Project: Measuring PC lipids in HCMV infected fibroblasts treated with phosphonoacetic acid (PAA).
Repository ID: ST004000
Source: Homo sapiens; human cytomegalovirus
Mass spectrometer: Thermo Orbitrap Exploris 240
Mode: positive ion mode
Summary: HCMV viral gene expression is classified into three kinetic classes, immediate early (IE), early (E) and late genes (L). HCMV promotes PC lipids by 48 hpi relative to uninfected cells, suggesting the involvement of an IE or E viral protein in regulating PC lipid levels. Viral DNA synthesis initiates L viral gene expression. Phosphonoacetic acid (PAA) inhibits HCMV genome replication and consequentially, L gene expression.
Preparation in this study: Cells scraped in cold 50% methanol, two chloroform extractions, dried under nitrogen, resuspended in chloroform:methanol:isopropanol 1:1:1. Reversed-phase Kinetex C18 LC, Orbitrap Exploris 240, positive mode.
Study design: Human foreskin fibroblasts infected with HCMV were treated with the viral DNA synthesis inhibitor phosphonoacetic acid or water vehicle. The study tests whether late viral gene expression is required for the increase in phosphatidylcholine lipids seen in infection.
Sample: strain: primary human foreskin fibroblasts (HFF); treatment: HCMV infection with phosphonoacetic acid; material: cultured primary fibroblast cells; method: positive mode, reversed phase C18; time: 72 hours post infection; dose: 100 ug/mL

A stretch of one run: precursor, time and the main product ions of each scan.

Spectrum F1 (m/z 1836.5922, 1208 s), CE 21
Mass: 1769.3550 1137.0260 720.8421 434.3859 213.6647 166.0705
Intensity: 100.0 89.6 77.1 79.4 80.4 87.8

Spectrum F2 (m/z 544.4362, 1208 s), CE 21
Mass: 323.7733 227.0834 167.9934 132.8251 105.9781 92.0654 79.0686
Intensity: 64.0 100.0 92.0 74.4 63.5 65.4 64.8

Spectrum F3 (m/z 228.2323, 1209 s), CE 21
Mass: 228.2321 168.1745
Intensity: 100.0 13.3

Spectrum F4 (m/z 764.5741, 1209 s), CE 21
Mass: 764.5738 102.1276
Intensity: 35.4 100.0

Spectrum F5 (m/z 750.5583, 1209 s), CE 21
Mass: 750.5582 88.1120
Intensity: 56.2 100.0

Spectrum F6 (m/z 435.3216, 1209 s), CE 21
Mass: 435.3253 362.9017 308.8114 275.0223 157.9983 65.0487
Intensity: 100.0 44.4 41.0 35.4 35.7 33.3

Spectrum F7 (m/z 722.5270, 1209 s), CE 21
Mass: 722.5270 709.8477 663.4538 607.3906 551.3287 495.2658 274.0110 261.9381 233.0929 164.8424
Intensity: 100.0 2.5 32.5 33.2 19.8 10.2 3.0 2.6 2.5 2.4

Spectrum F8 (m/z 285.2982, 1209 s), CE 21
Mass: 285.2981 245.2136 243.1072 241.0917 201.0601 159.0132 154.8577 116.9662 93.9539 67.9802
Intensity: 100.0 1.7 13.3 4.4 8.6 11.9 1.6 6.0 1.6 1.7

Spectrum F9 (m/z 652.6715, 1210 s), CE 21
Mass: 650.0773 152.9460 151.8325 88.1121 83.8751
Intensity: 15.6 15.4 15.6 100.0 13.3

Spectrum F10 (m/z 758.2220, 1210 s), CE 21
Mass: 758.2215 503.1048 429.0884 415.0374 359.0290 355.0702 341.0182 299.0614 285.0099 281.0513 239.0952 225.0430 221.0840 149.0448
Intensity: 100.0 13.4 11.9 10.8 11.5 10.7 7.3 26.9 3.6 15.5 8.2 4.4 5.9 5.1

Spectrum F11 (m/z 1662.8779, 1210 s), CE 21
Mass: 896.8069 390.5414 199.8778 190.3008
Intensity: 100.0 95.2 86.5 83.5

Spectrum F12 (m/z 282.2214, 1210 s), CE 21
Mass: 282.2217 248.8214 209.0850 195.9874 58.0899
Intensity: 100.0 3.8 4.6 4.1 4.6

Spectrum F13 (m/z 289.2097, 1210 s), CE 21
Mass: 259.4001 134.5067 109.4998 88.1120 68.3803 65.4578 63.6313
Intensity: 9.5 10.3 10.2 100.0 8.9 9.4 9.4

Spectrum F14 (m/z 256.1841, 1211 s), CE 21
Mass: 256.1840 194.0094 125.1073
Intensity: 100.0 4.4 0.5

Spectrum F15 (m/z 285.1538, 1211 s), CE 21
Mass: 285.1537 243.1071 241.0910 237.1400 202.0654 201.0600 179.2290 159.0130 116.9661 99.0245 82.0626 51.9567
Intensity: 100.0 71.9 24.6 8.6 13.3 53.8 8.6 62.6 32.6 7.6 9.5 8.5

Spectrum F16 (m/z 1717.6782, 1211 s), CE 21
Mass: 1610.8414 1092.9398 729.3629 298.3415 221.1805 212.6888
Intensity: 100.0 94.7 80.4 85.5 88.7 84.4

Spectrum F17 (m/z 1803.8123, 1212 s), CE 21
Mass: 1443.5094 854.8057 745.0383 650.3453 640.1463 283.1399 265.4893 202.0888 180.1814
Intensity: 62.2 65.0 59.1 58.3 69.3 58.5 53.7 100.0 62.1

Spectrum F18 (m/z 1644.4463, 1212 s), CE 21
Mass: 1589.7869 976.8445 624.8651 213.1047 194.1694 191.6821 169.5616 161.2389
Intensity: 95.9 88.9 100.0 81.9 85.7 97.9 86.5 87.9

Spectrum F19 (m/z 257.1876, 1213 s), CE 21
Mass: 257.1875 196.0055 195.0128 128.9305
Intensity: 100.0 1.0 3.6 0.8

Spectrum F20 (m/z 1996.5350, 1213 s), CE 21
Mass: 1461.8959 1448.2952 449.7514 306.0096
Intensity: 95.3 98.1 100.0 89.6

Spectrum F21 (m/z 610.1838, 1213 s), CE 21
Mass: 610.1838 539.2975 456.9073 424.4268 415.0350 361.2490 355.0697 347.8150 313.8543 299.0622 102.1278
Intensity: 100.0 10.7 10.2 12.4 11.5 12.1 75.6 10.5 10.7 16.1 14.1

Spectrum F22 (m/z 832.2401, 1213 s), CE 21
Mass: 832.2391 800.8537 559.4277 530.3511 426.1642 359.0272 355.0697 299.0623 281.0514 279.2416 239.0953 221.0847 182.9888 170.1903
Intensity: 100.0 8.2 7.7 6.6 7.5 8.1 56.1 20.4 8.4 8.5 9.4 9.6 7.4 9.5

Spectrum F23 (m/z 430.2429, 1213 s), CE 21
Mass: 430.2432 360.0312 180.1636 158.9640 98.9844 88.1068 87.9339 64.9774 62.9961 62.0838 60.0809 53.0222
Intensity: 76.2 8.6 6.8 100.0 8.0 6.9 6.7 17.4 8.8 7.0 22.6 7.1

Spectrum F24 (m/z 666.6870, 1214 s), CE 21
Mass: 666.6867 624.8748 565.5685 531.7157 334.3411 161.0356 138.9817 102.1277 93.0649 87.0130
Intensity: 22.8 6.4 14.2 5.4 6.2 5.3 4.8 100.0 6.1 5.0

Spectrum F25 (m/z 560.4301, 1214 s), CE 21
Mass: 259.8472 170.1543 148.7034 121.4905 103.3082 100.3678 88.7901 70.2923 67.7110 66.7645
Intensity: 45.1 100.0 44.3 42.1 42.7 44.4 41.6 45.6 44.5 45.8

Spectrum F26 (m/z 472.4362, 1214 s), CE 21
Mass: 451.7723 350.7506 138.1796 102.1277
Intensity: 49.2 43.8 48.6 100.0

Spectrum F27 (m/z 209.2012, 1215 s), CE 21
Mass: 209.2011 167.0340 149.0233
Intensity: 100.0 0.5 3.3

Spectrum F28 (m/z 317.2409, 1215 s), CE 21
Mass: 103.0735 102.1276 95.9147
Intensity: 7.7 100.0 9.2

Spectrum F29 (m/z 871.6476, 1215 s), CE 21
Mass: 807.8692 802.8743 695.3993 693.9983 623.7329 515.3597 471.8721 288.7795 248.7575 209.2013
Intensity: 12.2 11.6 11.6 12.5 13.3 11.9 11.8 10.9 11.6 100.0

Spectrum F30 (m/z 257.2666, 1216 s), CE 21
Mass: 257.2669 206.2465 195.0127 180.8719 51.0574
Intensity: 100.0 0.9 3.4 1.0 1.1

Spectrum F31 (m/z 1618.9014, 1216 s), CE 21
Mass: 1550.0009 969.8994 598.7732 466.1137 356.7245 187.0063
Intensity: 100.0 96.8 90.0 78.2 79.0 70.2

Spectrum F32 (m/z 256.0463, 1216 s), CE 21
Mass: 256.0460 194.0092 125.1073
Intensity: 100.0 61.3 8.3

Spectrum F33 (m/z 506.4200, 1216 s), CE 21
Mass: 313.1707 206.2083 158.1390 147.8629 76.9104
Intensity: 89.2 87.4 100.0 77.9 80.5

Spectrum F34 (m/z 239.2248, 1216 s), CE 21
Mass: 133.0650 102.1276 70.0014
Intensity: 10.4 100.0 9.0

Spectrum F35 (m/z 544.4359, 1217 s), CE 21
Mass: 277.7266 271.3322 227.0831 167.9938 112.9765 66.9380
Intensity: 48.6 52.8 57.0 100.0 62.8 55.4

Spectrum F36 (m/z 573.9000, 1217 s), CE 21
Mass: 559.8146 505.5970 318.1294 314.2602 243.1476 181.8685 105.0851 75.0621
Intensity: 93.2 76.7 100.0 79.1 72.4 81.2 74.8 97.0

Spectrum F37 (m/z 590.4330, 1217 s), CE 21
Mass: 590.4308 330.8450 286.9259 203.0975 181.1883 104.9751 102.1277 96.9154 85.9140 79.9015
Intensity: 34.5 33.6 18.6 19.1 16.7 17.8 100.0 16.9 19.8 15.4

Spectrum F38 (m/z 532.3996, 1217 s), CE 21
Mass: 532.3973 493.3530 349.8250 347.0179 250.1271 171.0441 142.1225 84.0092 61.8883
Intensity: 40.6 34.0 40.1 32.7 35.7 35.9 100.0 32.7 39.0

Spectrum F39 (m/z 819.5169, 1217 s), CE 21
Mass: 814.5451 611.3304 255.1858 214.9974 165.9521 161.1277 156.1749 149.9137 130.0778 105.0874 95.1125
Intensity: 37.0 42.7 37.9 33.0 34.5 35.2 100.0 37.5 34.2 44.5 40.2

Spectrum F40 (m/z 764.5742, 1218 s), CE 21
Mass: 764.5742 102.1277
Intensity: 36.3 100.0

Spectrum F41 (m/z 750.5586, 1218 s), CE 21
Mass: 750.5582 88.1120
Intensity: 63.7 100.0

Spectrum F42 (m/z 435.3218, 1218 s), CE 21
Mass: 435.3255 358.8043 309.3353 220.2479
Intensity: 100.0 32.4 35.7 33.6

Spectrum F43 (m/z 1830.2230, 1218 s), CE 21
Mass: 1561.6622 1371.7584 953.4283 923.0839 186.9021 150.0931
Intensity: 100.0 95.3 88.4 96.3 88.8 93.7

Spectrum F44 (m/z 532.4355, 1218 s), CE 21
Mass: 275.7084 254.8612 142.1591 142.1227
Intensity: 27.9 30.2 26.7 100.0

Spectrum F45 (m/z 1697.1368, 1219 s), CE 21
Mass: 1554.1763 1446.4691 1381.4045 496.6719 258.5237 247.7436 212.6589
Intensity: 97.5 90.7 100.0 74.5 77.2 79.2 76.3

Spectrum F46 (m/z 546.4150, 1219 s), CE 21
Mass: 387.3812 307.3119 156.1382 138.9795 126.8295 103.1361
Intensity: 28.6 31.5 100.0 28.4 27.6 30.0

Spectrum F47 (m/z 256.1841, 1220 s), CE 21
Mass: 256.1839 194.0092 125.1070
Intensity: 100.0 4.1 0.8

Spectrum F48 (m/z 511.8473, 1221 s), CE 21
Mass: 434.8336 372.3616 213.9245 133.0859 98.8904
Intensity: 74.9 70.1 68.0 100.0 79.2

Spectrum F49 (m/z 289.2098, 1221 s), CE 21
Mass: 264.8781 168.2417 144.1989 119.7873 91.8559 90.9476 88.1121 87.5936 86.8334 84.5168 84.1501 64.6974 52.7960
Intensity: 10.9 10.5 10.3 12.4 11.7 12.5 100.0 12.3 10.5 11.8 10.7 11.1 10.8

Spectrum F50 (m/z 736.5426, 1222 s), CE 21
Mass: 736.5419 663.4534 607.3896 551.3274 495.2634 494.5140 322.9478 318.7517 306.2779 247.8371 219.2435 208.1051 86.0192
Intensity: 100.0 9.3 9.6 6.4 4.0 2.9 3.3 2.5 3.1 2.5 2.7 2.7 2.9

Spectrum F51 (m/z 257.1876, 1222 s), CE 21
Mass: 257.1875 215.0764 196.0050 195.0125 194.0087 186.1417 137.8823 130.9817
Intensity: 100.0 1.3 1.2 2.9 1.0 0.8 0.9 1.4

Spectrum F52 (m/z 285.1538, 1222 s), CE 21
Mass: 285.1536 243.1070 241.0918 231.9302 201.0602 185.0851 159.0132 116.9663 115.9297 108.0211 99.0713 80.9479 78.9474 70.0030
Intensity: 100.0 77.4 30.2 8.7 53.8 7.6 62.4 41.7 9.2 9.4 7.9 12.5 8.1 8.0

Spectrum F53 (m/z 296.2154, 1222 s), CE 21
Mass: 296.2154 207.1856 125.1073 90.9767
Intensity: 100.0 47.6 22.6 1.9

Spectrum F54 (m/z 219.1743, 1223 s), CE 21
Mass: 219.1743 207.1866 177.1082 177.0908 122.9713 111.1099 107.8643 89.8982
Intensity: 100.0 2.2 2.3 2.7 2.0 2.2 2.1 2.1

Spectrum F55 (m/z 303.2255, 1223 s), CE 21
Mass: 267.2617 102.1277 88.1123
Intensity: 8.4 100.0 17.0

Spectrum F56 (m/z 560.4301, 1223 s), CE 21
Mass: 431.8493 170.1538 160.0257 140.9271 94.0308 64.9777
Intensity: 38.8 100.0 41.8 49.2 47.3 51.9

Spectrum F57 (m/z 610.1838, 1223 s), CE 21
Mass: 610.1822 537.5347 355.0704 299.0601 239.0950 221.0843 184.1157 95.1143
Intensity: 100.0 15.9 62.5 11.1 11.5 13.6 9.8 8.5

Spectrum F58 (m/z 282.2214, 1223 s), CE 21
Mass: 282.2216 92.9708 50.0240
Intensity: 100.0 5.1 4.5

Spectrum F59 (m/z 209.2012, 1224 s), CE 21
Mass: 209.2010 167.0338 149.0233
Intensity: 100.0 0.6 3.7

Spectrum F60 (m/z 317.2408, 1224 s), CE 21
Mass: 198.7347 117.6173 102.1277 98.7971 90.6530 65.2901 60.7093
Intensity: 9.4 8.5 100.0 8.0 8.0 8.4 9.2

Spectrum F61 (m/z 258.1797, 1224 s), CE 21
Mass: 258.1788 196.0043
Intensity: 100.0 10.3

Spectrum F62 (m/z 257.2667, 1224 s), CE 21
Mass: 257.2668 238.7684 203.0838 195.0124 159.0759 116.8529 98.8720
Intensity: 100.0 0.9 1.8 2.9 1.1 0.9 0.9

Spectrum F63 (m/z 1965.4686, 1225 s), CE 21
Mass: 1772.9680 1770.3197 1461.3861 569.1376 478.8149 377.5489 375.5583 344.6075 322.0708 229.2864 168.2746
Intensity: 85.4 100.0 83.6 80.3 84.3 89.2 89.6 92.8 80.2 77.7 81.0

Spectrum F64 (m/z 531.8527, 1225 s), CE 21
Mass: 443.9178 344.7361 142.1228 123.1480
Intensity: 29.4 28.5 100.0 30.1

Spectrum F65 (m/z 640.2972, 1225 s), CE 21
Mass: 553.9351 491.8288 479.1046 467.3576 428.4809 192.1614 149.8795 124.1411 123.1261 106.0002 102.1277 102.1240
Intensity: 18.5 19.9 21.1 18.2 18.0 18.5 16.0 18.9 17.2 18.2 100.0 20.6

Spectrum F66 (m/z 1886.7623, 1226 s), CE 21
Mass: 1792.4019 1325.2367 1143.8278 1128.3524 583.1483 537.2578 204.8394 167.0314
Intensity: 75.8 100.0 74.7 75.7 77.3 89.7 70.2 70.9

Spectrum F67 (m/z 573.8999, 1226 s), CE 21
Mass: 517.3740 407.6823 383.7855 233.1932 223.9111 184.1696 159.1336 143.0435 110.1421
Intensity: 93.7 82.3 100.0 81.4 79.3 84.3 82.7 85.5 83.8

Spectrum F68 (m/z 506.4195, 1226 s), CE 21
Mass: 385.2242 322.7979 276.0255 171.1765 114.0048 106.8675 103.0582 102.1278
Intensity: 60.5 57.6 51.6 52.2 52.0 64.7 51.6 100.0

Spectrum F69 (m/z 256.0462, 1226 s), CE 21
Mass: 256.0459 207.1860 194.0092 125.1073
Intensity: 100.0 7.5 52.4 9.0

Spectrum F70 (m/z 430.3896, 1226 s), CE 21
Mass: 380.9397 158.9640 119.0371 64.9774 60.0808
Intensity: 7.3 100.0 8.2 12.4 21.2

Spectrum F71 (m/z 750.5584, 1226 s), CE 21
Mass: 750.5579 88.1120
Intensity: 60.5 100.0

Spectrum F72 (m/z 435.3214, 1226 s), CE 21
Mass: 435.3250 388.4680 141.1650 91.0989 75.9245
Intensity: 100.0 30.1 28.4 30.0 28.4

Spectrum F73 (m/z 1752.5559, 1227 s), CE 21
Mass: 1664.2257 1194.9314 791.0464 315.4666 168.3404
Intensity: 74.9 100.0 86.1 77.7 71.0

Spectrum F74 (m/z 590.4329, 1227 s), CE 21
Mass: 590.4271 570.0328 515.1355 396.7583 330.8436 118.9068 107.9244 102.1277 64.9773
Intensity: 32.4 19.4 17.1 15.6 28.7 15.6 16.8 100.0 17.0

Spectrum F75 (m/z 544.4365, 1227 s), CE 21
Mass: 534.8277 271.8785 227.0834 210.7702 167.0550 119.9977
Intensity: 52.7 55.6 100.0 52.5 50.4 49.9

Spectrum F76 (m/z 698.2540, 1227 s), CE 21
Mass: 698.2555 581.0080 569.8026 450.0548 383.8712 369.1224 311.2959 295.1039 268.0428 221.0842 148.9559 102.1276
Intensity: 100.0 20.3 28.3 21.8 21.9 46.1 21.9 48.5 26.2 42.2 22.2 28.5

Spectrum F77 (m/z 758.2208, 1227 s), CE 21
Mass: 758.2210 503.1066 429.0881 415.0374 359.0291 355.0696 341.0181 299.0612 281.0511 239.0949 225.0428 221.0845 202.0900 149.0446
Intensity: 100.0 12.5 9.8 13.9 12.7 12.1 8.7 26.7 15.0 5.6 4.9 4.0 4.2 7.6

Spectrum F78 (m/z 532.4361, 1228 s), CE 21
Mass: 331.3643 277.6972 235.9780 142.1227
Intensity: 31.3 29.8 31.6 100.0

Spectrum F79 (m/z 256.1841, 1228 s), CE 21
Mass: 256.1840 194.0093 157.0795 125.1073 88.0757
Intensity: 100.0 3.9 0.6 0.6 0.6

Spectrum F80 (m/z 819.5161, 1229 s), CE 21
Mass: 794.5917 444.0960 354.6913 157.8188 156.1749 129.1046
Intensity: 48.7 42.9 37.4 38.9 100.0 52.9

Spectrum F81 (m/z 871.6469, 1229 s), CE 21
Mass: 871.6509 857.5913 809.5077 619.2175 482.6732 478.3512 472.2597 432.0031 301.0512 235.8319 209.2013 106.9420 101.0548 93.8992
Intensity: 16.0 12.2 11.5 11.5 12.3 10.0 11.6 11.1 9.3 9.6 100.0 9.8 9.6 8.7

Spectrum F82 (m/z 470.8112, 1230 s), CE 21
Mass: 453.7849 408.7879 363.7882 203.0855 158.1093 152.1902
Intensity: 20.0 17.8 17.6 100.0 13.5 13.9

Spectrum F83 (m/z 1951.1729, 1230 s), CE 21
Mass: 1748.5592 1182.6278 1094.3778 995.2676 880.9673 713.7184 652.3183 525.1317 430.1290 395.2639 345.1007 335.1208 329.4222 253.8848
Intensity: 94.9 93.5 95.1 90.4 94.7 90.1 86.8 85.3 79.2 94.2 84.4 87.1 92.3 100.0

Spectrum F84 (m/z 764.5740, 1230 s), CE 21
Mass: 764.5739 102.1276
Intensity: 38.7 100.0

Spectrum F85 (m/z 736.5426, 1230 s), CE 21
Mass: 736.5421 663.4543 607.3896 577.5178 563.0065 551.3289 514.1231 495.9020 495.2649 446.7349 437.7289 293.2928 264.2159 162.8914
Intensity: 100.0 14.5 11.3 3.2 3.1 8.7 3.0 2.8 4.7 3.2 3.2 2.9 3.0 3.1

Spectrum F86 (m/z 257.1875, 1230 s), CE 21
Mass: 257.1876 210.9823 196.0062 195.0130 140.0838 97.0267 55.0269
Intensity: 100.0 0.9 1.4 2.7 0.9 0.9 0.8

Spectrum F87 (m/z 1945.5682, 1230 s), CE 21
Mass: 1497.9216 1258.1334 1079.7681 870.2719 682.8776 620.7935 538.9198 332.6218 177.7879 171.3232
Intensity: 100.0 86.9 87.9 95.3 93.8 81.0 87.7 81.7 90.2 73.8

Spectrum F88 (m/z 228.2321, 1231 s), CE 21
Mass: 228.2322 168.1747
Intensity: 100.0 11.9

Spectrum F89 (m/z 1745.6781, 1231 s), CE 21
Mass: 1310.6279 1097.5542 547.4114 336.6761 282.9912 225.5291 167.0265 155.5697
Intensity: 86.7 100.0 77.4 72.9 95.8 76.1 81.3 93.2

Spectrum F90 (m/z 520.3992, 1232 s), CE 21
Mass: 485.8263 296.8103 262.1055 206.8092 151.8986 129.8633
Intensity: 100.0 70.6 73.8 78.1 77.8 84.1

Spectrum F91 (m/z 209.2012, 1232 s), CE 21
Mass: 209.2010 167.0337 149.0232
Intensity: 100.0 0.5 3.9
